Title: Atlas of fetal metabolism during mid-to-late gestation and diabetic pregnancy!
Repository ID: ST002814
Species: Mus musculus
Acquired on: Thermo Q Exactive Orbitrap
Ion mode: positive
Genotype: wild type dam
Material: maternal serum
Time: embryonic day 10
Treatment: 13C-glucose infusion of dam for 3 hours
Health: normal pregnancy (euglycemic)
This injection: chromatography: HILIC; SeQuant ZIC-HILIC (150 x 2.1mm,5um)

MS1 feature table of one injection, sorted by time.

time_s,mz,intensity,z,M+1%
693,353.0257,5.3e3,-,-
693,244.0327,5.1e3,-,-
693,313.9823,5.0e3,-,-
693,172.1097,4.3e3,-,-
697,142.9479,6.6e4,-,-
697,203.0063,3.4e4,-,-
697,218.9837,2.0e4,-,-
697,217.9497,1.5e4,-,-
697,120.9723,1.5e4,-,-
697,223.9539,1.1e4,-,-
697,242.9987,1.1e4,-,-
697,275.0903,1.1e4,-,-
697,291.0677,9.7e3,-,-
697,158.9218,8.6e3,-,-
697,307.0764,7.7e3,-,-
697,260.0100,6.6e3,-,-
697,157.1697,6.4e3,-,-
697,297.9600,6.4e3,-,-
697,117.0659,5.5e3,-,-
697,240.9242,5.5e3,-,-
697,400.8864,5.2e3,-,-
697,142.0516,5.0e3,-,-
697,396.9150,4.8e3,-,-
697,136.9496,4.8e3,-,-
697,274.9932,4.8e3,-,-
697,179.0274,4.5e3,-,-
697,280.9832,4.4e3,-,-
697,125.0961,4.0e3,-,-
700,128.9534,2.9e4,-,-
700,164.9298,2.4e4,-,-
700,122.0063,2.3e4,-,-
700,231.9680,2.3e4,-,-
700,144.9272,1.5e4,-,-
700,162.9287,1.4e4,-,-
700,256.0582,1.2e4,-,-
700,203.9553,1.0e4,-,-
700,253.9498,9.2e3,-,-
700,168.9457,8.4e3,-,-
700,274.0563,7.5e3,-,-
700,197.0081,7.4e3,-,-
700,239.9319,6.9e3,-,-
700,180.0615,6.4e3,-,-
700,322.9090,5.9e3,-,-
700,96.9576,5.7e3,-,-
700,222.9203,5.7e3,-,-
700,205.0039,5.1e3,-,-
700,81.0175,4.8e3,-,-
700,273.9594,4.7e3,-,-
700,183.1377,4.3e3,-,-
700,127.0753,4.2e3,-,-
700,255.9454,4.2e3,-,-
700,173.1363,4.1e3,-,-
704,245.9835,1.2e4,-,-
704,197.0165,1.1e4,-,-
704,212.0327,5.3e3,-,-
707,413.1177,1.2e4,-,-
707,216.1703,9.9e3,-,-
707,339.2632,8.9e3,-,-
711,284.1960,7.7e4,1,19
711,266.0780,2.5e4,-,-
711,154.9899,2.2e4,-,-
714,257.1522,2.8e5,1,8
714,84.0809,9.2e4,-,-
714,388.1883,3.9e4,-,-
714,428.2740,2.1e4,-,-
718,147.1058,3.0e5,-,-
718,147.1039,1.2e5,-,-
718,246.1805,1.0e5,1,12
718,147.1386,6.5e4,-,-
718,147.1220,5.1e4,-,-
718,212.1048,3.2e4,-,-
718,204.1338,2.5e4,-,-
718,435.1578,2.5e4,-,-
718,361.1205,2.4e4,-,-
718,169.0702,1.6e4,-,-
718,285.0684,1.6e4,-,-
718,345.0479,1.4e4,-,-
718,435.0527,1.3e4,-,-
718,351.0445,9.7e3,-,-
718,239.1480,9.4e3,-,-
721,147.1067,3.3e5,-,-
721,191.1021,3.2e5,1,7
721,147.1608,2.8e5,1,8
721,337.1811,1.4e5,1,16
721,147.0888,1.2e5,-,-
721,477.2693,7.2e4,-,-
721,267.0707,5.8e4,-,-
721,483.2731,3.9e4,-,-
721,130.0696,3.3e4,-,-
721,317.2173,2.8e4,-,-
721,607.3966,2.6e4,-,-
721,499.2511,2.5e4,-,-
721,581.2496,2.3e4,-,-
721,112.0758,2.2e4,-,-
721,559.2677,2.0e4,-,-
721,212.1313,1.9e4,-,-
721,435.1449,1.7e4,-,-
721,74.0236,1.7e4,-,-
721,402.1631,1.6e4,-,-
721,380.1812,1.5e4,-,-
